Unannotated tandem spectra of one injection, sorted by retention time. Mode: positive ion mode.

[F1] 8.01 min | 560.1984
147.1180=0.16 | 151.0720=0.16 | 162.1249=0.20 | 163.1102=0.32 | 190.1204=0.27 | 197.0786=0.68 | 208.1323=0.23 | 234.1133=0.11 | 236.1246=0.62 | 252.1250=0.12 | 254.1358=0.33 | 305.1702=0.30 | 388.2473=0.82 | 389.2478=0.30 | 391.2011=0.13 | 446.2484=0.12 | 448.2653=0.42 | 451.2284=0.13 | 500.3690=1.00 | 501.3730=0.18 | 502.3591=0.12 | 558.3745=0.35

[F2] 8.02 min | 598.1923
133.0851=0.79 | 162.1290=0.86 | 163.1112=1.00 | 187.1092=0.64 | 196.9213=0.68 | 210.1171=0.77 | 225.0347=0.82 | 251.0531=0.68 | 273.1890=0.86 | 283.2443=0.80 | 283.2711=0.64 | 298.0510=0.62 | 339.9394=0.62 | 365.2368=0.71 | 376.0884=0.62 | 428.1787=0.98 | 530.1477=0.71 | 542.3985=0.73 | 591.4933=0.64 | 594.5905=0.68 | 595.4935=0.75 | 596.3487=0.96

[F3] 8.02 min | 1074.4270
179.0658=0.04 | 190.1228=0.03 | 197.0844=0.05 | 218.1192=0.04 | 236.1299=0.08 | 254.1402=0.04 | 305.1805=0.05 | 388.2423=0.04 | 389.2491=0.04 | 448.2612=0.05 | 477.3137=0.03 | 498.3623=0.03 | 500.3698=0.11 | 501.3734=0.04 | 537.3913=0.07 | 558.3711=0.25 | 559.3846=0.06 | 560.3915=1.00 | 561.3962=0.44 | 562.3943=0.06 | 563.3554=0.11 | 564.3549=0.04

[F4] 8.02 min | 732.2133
165.0871=0.52 | 203.1422=0.54 | 214.1552=0.53 | 215.1615=0.52 | 242.1556=1.00 | 260.1656=0.56 | 267.1248=0.57 | 288.1534=0.63 | 289.2144=0.58 | 303.1754=0.53 | 306.1641=0.80 | 321.1572=0.57 | 348.1813=0.64 | 389.2478=0.89 | 442.2960=0.60 | 576.3772=0.53 | 650.4581=0.57 | 672.4439=0.67 | 673.4396=0.57 | 703.7718=0.57 | 728.9573=0.53 | 729.0056=0.56

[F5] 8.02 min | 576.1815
122.0969=0.35 | 123.0935=0.20 | 133.0336=0.20 | 143.0117=0.22 | 159.1146=0.19 | 166.1014=0.25 | 168.9385=0.26 | 170.9328=0.29 | 180.9321=0.19 | 186.9474=0.21 | 189.9404=0.20 | 240.9597=1.00 | 242.9597=0.25 | 409.1478=0.38 | 519.2088=0.24 | 521.2047=0.26 | 535.2450=0.27 | 536.2458=0.36 | 536.6198=0.19 | 537.2506=0.48 | 573.3754=0.36 | 574.4150=0.35

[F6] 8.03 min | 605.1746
148.1071=0.13 | 150.1243=0.13 | 151.1209=0.17 | 204.1420=0.11 | 249.7398=0.11 | 267.1305=0.13 | 274.1735=0.10 | 349.3279=0.11 | 369.2072=0.11 | 405.2255=0.13 | 431.8396=0.12 | 504.3749=0.10 | 519.7189=0.11 | 532.3314=0.11 | 537.3937=1.00 | 538.3918=0.32 | 539.3907=0.23 | 541.0273=0.11 | 562.8630=0.12 | 602.4606=0.14 | 603.4049=0.21 | 603.5393=0.14

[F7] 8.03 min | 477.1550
97.0626=0.03 | 107.0479=0.12 | 108.0518=0.04 | 125.0583=0.29 | 126.0632=0.09 | 127.0731=0.03 | 135.0432=0.21 | 136.0466=0.05 | 153.0534=1.00 | 154.0564=0.10 | 155.0678=0.04 | 171.0643=0.27 | 172.0660=0.09 | 193.0466=0.04 | 253.0681=0.10 | 305.1693=0.22 | 306.1725=0.06 | 365.1893=0.43 | 366.1939=0.06 | 417.2934=0.23 | 418.2975=0.09 | 475.3170=0.03

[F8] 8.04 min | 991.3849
153.0525=0.11 | 171.0628=0.09 | 365.1903=0.08 | 417.2916=0.06 | 477.3164=1.00 | 478.3189=0.31 | 479.3202=0.08 | 537.3906=0.12 | 538.3957=0.05

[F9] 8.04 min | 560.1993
162.1252=0.15 | 163.1099=0.37 | 179.0667=0.28 | 190.1214=0.38 | 197.0798=0.28 | 218.1141=0.20 | 234.1084=0.15 | 235.1090=0.15 | 236.1274=0.59 | 254.1384=0.16 | 276.1191=0.28 | 305.1719=0.20 | 306.1739=0.19 | 336.1413=0.22 | 388.2419=0.53 | 389.2424=0.18 | 448.2621=0.48 | 449.2587=0.18 | 498.3660=0.31 | 500.3641=1.00 | 501.3662=0.25 | 558.3709=0.50

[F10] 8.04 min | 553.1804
102.0638=0.20 | 139.0758=0.23 | 153.0965=0.21 | 154.0560=0.20 | 162.1237=0.19 | 190.1168=0.20 | 208.1362=0.19 | 209.1173=0.24 | 230.2924=0.21 | 254.1355=0.21 | 264.1550=0.20 | 271.0147=0.19 | 279.1572=0.24 | 296.2934=0.25 | 327.3096=0.35 | 389.2074=0.23 | 391.2804=1.00 | 407.6880=0.19 | 550.6137=0.52 | 551.3535=0.29 | 551.4127=0.31 | 551.6243=0.42

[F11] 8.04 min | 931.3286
135.0471=0.07 | 153.0514=0.18 | 171.0599=0.08 | 183.2303=0.05 | 304.9932=0.05 | 328.1419=0.05 | 332.1561=0.05 | 337.1442=0.06 | 365.1829=0.11 | 366.1378=0.05 | 418.3081=0.05 | 421.2354=0.08 | 467.9640=0.06 | 477.3145=1.00 | 478.3187=0.23 | 479.3231=0.07 | 537.3922=0.31 | 537.4438=0.05 | 538.3898=0.13 | 539.3867=0.11 | 928.6786=0.05 | 929.6938=0.05

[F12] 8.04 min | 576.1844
109.8539=0.28 | 122.0965=1.00 | 123.0888=0.32 | 143.0111=0.25 | 144.0796=0.33 | 168.9345=0.38 | 240.9563=0.90 | 242.9557=0.64 | 243.9603=0.26 | 333.0600=0.28 | 376.1915=0.28 | 399.2050=0.25 | 411.1474=0.38 | 451.1158=0.32 | 462.8287=0.27 | 519.2130=0.32 | 535.2376=0.41 | 537.2366=0.41 | 537.2915=0.25 | 570.9410=0.28 | 573.8648=0.31 | 574.4083=0.42

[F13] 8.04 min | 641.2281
97.0674=0.10 | 147.1200=0.10 | 153.0533=0.13 | 172.0635=0.10 | 182.0871=0.10 | 198.1067=0.11 | 206.1197=0.10 | 223.1451=0.15 | 236.0913=0.10 | 260.1269=0.12 | 289.1933=0.19 | 305.1769=0.13 | 317.1875=0.30 | 336.1984=0.15 | 365.2018=0.14 | 383.4411=0.11 | 469.2989=0.17 | 477.3147=1.00 | 478.3189=0.45 | 479.3250=0.17 | 533.2730=0.11 | 584.4094=0.11

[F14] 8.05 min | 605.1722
137.9257=0.12 | 139.0711=0.13 | 151.1254=0.13 | 155.0631=0.14 | 171.1171=0.14 | 177.1127=0.12 | 232.1082=0.15 | 283.0693=0.14 | 336.1619=0.12 | 340.2284=0.14 | 474.3472=0.13 | 492.3123=0.13 | 503.3289=0.13 | 536.2310=0.13 | 537.3931=1.00 | 538.3976=0.81 | 539.3916=0.49 | 602.4085=0.13 | 602.4691=0.13 | 603.3986=0.26 | 603.4348=0.15 | 603.4736=0.16

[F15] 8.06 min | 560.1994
121.1036=0.21 | 147.1123=0.19 | 162.1250=0.24 | 163.1095=0.39 | 179.0694=0.17 | 181.1172=0.17 | 190.1224=0.29 | 191.1217=0.20 | 216.0981=0.59 | 236.1260=0.97 | 237.1306=0.22 | 239.0885=0.17 | 276.1163=0.24 | 336.1339=0.27 | 388.2433=0.51 | 389.2416=0.24 | 448.2638=1.00 | 449.2725=0.19 | 500.3670=0.70 | 501.3654=0.24 | 503.3265=0.31 | 557.4179=0.25

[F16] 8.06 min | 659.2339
223.1414=0.22 | 241.1562=0.16 | 269.1471=1.00 | 270.1485=0.22 | 278.1359=0.19 | 291.1264=0.22 | 333.1407=0.56 | 334.1264=0.49 | 335.2698=0.21 | 353.2027=0.21 | 357.2474=0.19 | 381.2667=0.40 | 417.2696=0.48 | 465.3337=0.30 | 466.3318=0.28 | 487.3105=0.17 | 547.3347=0.52 | 548.3400=0.21 | 577.4559=0.24 | 599.4383=0.63 | 600.4413=0.34 | 601.4615=0.16

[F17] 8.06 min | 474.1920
116.0538=0.50 | 125.0600=0.41 | 135.0401=0.19 | 153.0540=1.00 | 156.0758=0.22 | 171.0638=0.76 | 172.1174=0.47 | 174.0402=0.20 | 174.1111=0.23 | 193.0519=0.20 | 286.0135=0.19 | 291.1105=0.24 | 305.1676=0.47 | 360.2091=0.20 | 361.6839=0.21 | 362.2306=0.80 | 363.2314=0.63 | 365.1937=0.94 | 366.1888=0.24 | 417.2909=0.22 | 429.2775=0.22 | 471.3100=0.19

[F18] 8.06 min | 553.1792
133.0859=0.12 | 162.0901=0.14 | 188.1445=0.14 | 236.1248=0.30 | 264.1775=0.12 | 279.1581=0.21 | 298.3490=0.12 | 314.1739=0.12 | 334.1103=0.12 | 386.2190=0.12 | 391.2766=1.00 | 392.2755=0.24 | 402.2447=0.11 | 403.2752=0.14 | 443.2852=0.25 | 455.8583=0.12 | 485.3399=0.15 | 490.3338=0.14 | 509.4052=0.12 | 550.6224=0.31 | 551.3555=0.15 | 551.6194=0.43

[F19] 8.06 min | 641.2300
124.0834=0.10 | 130.1705=0.10 | 152.1203=0.13 | 153.0517=0.16 | 176.1048=0.12 | 205.1224=0.10 | 216.1357=0.14 | 226.9548=0.10 | 242.1208=0.11 | 269.1473=0.14 | 311.2970=0.13 | 317.1791=0.14 | 335.1964=0.15 | 365.1883=0.18 | 409.3049=0.11 | 417.2851=0.21 | 472.2704=0.13 | 477.3165=1.00 | 478.3231=0.29 | 528.5064=0.11 | 581.4147=0.15 | 584.3871=0.23

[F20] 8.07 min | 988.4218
116.0522=0.05 | 153.0557=0.03 | 171.0645=0.04 | 172.1138=0.05 | 199.1164=0.03 | 305.1634=0.04 | 347.1835=0.03 | 362.2249=0.07 | 365.1921=0.04 | 471.1007=0.13 | 472.1027=0.06 | 472.3457=0.04 | 473.1006=0.12 | 474.3519=0.64 | 475.3571=0.38 | 476.3441=0.05 | 477.3142=0.71 | 478.3180=0.18 | 479.3258=0.07 | 537.3910=1.00 | 538.3922=0.17 | 539.3941=0.09

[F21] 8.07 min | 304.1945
116.9339=0.17 | 172.1104=0.30 | 180.9366=0.17 | 212.2314=1.00 | 212.2654=0.20 | 215.0378=0.17 | 274.1461=0.22 | 290.1958=0.20

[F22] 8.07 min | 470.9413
97.0713=0.23 | 116.0498=0.43 | 134.0934=0.36 | 136.1111=0.67 | 151.0967=0.32 | 153.0521=0.35 | 154.0979=0.25 | 155.0729=0.28 | 172.0791=0.20 | 172.1180=0.69 | 232.1019=0.22 | 249.0561=0.26 | 250.1048=0.65 | 284.0109=0.22 | 286.0317=0.23 | 305.1214=0.29 | 310.1029=0.24 | 361.1815=0.33 | 362.2263=1.00 | 363.2245=0.21 | 410.4170=0.34 | 469.3382=0.25

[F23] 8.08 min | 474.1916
107.0497=0.17 | 116.0496=0.26 | 125.0609=0.28 | 128.1435=0.20 | 153.0537=0.29 | 163.1058=0.18 | 171.0668=0.18 | 172.1127=0.67 | 174.0379=0.19 | 174.1133=0.36 | 249.0654=0.77 | 250.1033=0.21 | 305.1286=0.53 | 305.1756=0.20 | 329.9656=0.18 | 361.1888=0.34 | 362.2274=1.00 | 363.1396=0.18 | 363.2310=0.36 | 364.2391=0.29 | 417.2868=0.20 | 472.3384=0.18

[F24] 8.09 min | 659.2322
169.0926=0.19 | 223.1447=0.47 | 223.1781=0.27 | 246.1480=0.20 | 269.1488=0.61 | 270.1498=0.29 | 274.1344=0.20 | 334.1270=0.38 | 335.1869=0.19 | 353.2072=0.32 | 357.2419=0.31 | 443.3206=0.38 | 465.3286=0.39 | 486.2892=0.19 | 487.3092=0.22 | 488.3112=0.22 | 547.3287=0.38 | 577.4589=0.52 | 578.4612=0.19 | 599.4365=1.00 | 600.4416=0.38 | 601.4396=0.26

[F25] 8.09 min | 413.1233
137.1556=0.54 | 159.0893=0.30 | 171.0054=0.59 | 178.9746=0.27 | 189.0154=1.00 | 207.0926=0.25 | 283.2703=0.51 | 300.7988=0.55 | 301.1382=0.99 | 303.7990=0.24 | 303.9899=0.40 | 340.2839=0.23 | 370.2093=0.39

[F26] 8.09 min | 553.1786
117.9587=0.58 | 160.9650=0.40 | 162.0920=0.42 | 213.1163=0.41 | 216.1049=0.43 | 217.1624=0.55 | 245.0187=0.42 | 263.1987=0.52 | 265.0392=0.43 | 279.1520=0.42 | 280.1439=0.60 | 296.3177=0.40 | 298.3505=0.42 | 331.1598=0.40 | 391.2764=0.74 | 443.2754=0.45 | 504.3249=0.45 | 527.2728=0.41 | 550.3568=0.51 | 550.6210=0.73 | 551.3513=0.79 | 551.6395=1.00

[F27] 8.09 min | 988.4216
116.0516=0.06 | 172.1119=0.14 | 360.2096=0.06 | 360.2665=0.04 | 362.2258=0.09 | 471.1036=0.14 | 472.1063=0.04 | 472.3304=0.17 | 473.1028=0.17 | 473.3416=0.07 | 474.3524=1.00 | 474.4435=0.06 | 475.3580=0.35 | 476.3567=0.07 | 477.3200=0.16 | 478.3223=0.04 | 479.3291=0.05 | 537.3947=0.64 | 538.3928=0.22 | 539.3910=0.09 | 561.4086=0.04 | 986.6890=0.04

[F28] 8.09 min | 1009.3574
495.2976=0.39 | 496.3011=0.10 | 497.3039=0.02 | 537.3919=1.00 | 538.3942=0.43 | 539.3923=0.13 | 540.3873=0.03

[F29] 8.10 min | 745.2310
226.1618=0.08 | 249.1591=0.14 | 254.1547=0.09 | 272.1642=0.15 | 273.1456=0.08 | 282.1453=0.13 | 300.1580=0.11 | 315.0608=0.08 | 318.1671=0.10 | 331.1453=0.09 | 333.2084=0.09 | 379.2000=0.13 | 379.2234=0.12 | 460.1955=0.09 | 491.3442=0.08 | 512.2961=0.15 | 624.4221=0.11 | 663.4949=0.10 | 684.4382=0.15 | 685.4600=0.14 | 693.3461=0.18 | 709.3738=1.00

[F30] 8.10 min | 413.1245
135.0936=0.09 | 153.1214=0.08 | 154.1255=0.09 | 170.8910=0.08 | 171.0069=0.23 | 173.0260=0.04 | 189.0140=0.56 | 190.0180=0.13 | 204.0764=0.08 | 223.0207=0.06 | 250.9488=0.06 | 254.0926=0.12 | 263.1149=0.08 | 301.0959=0.11 | 301.1390=1.00 | 302.0741=0.09 | 302.1398=0.09 | 303.1405=0.09 | 319.1554=0.11 | 339.1579=0.07 | 368.1979=0.10 | 382.3047=0.12

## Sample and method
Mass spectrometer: maXis
Sample: run type: standard; method: Bruker maXis qTOF, positive ESI, C18 reversed phase LC-MS/MS; material: natural product library compound MLS001140853
Dataset: NIH Natural Products Library
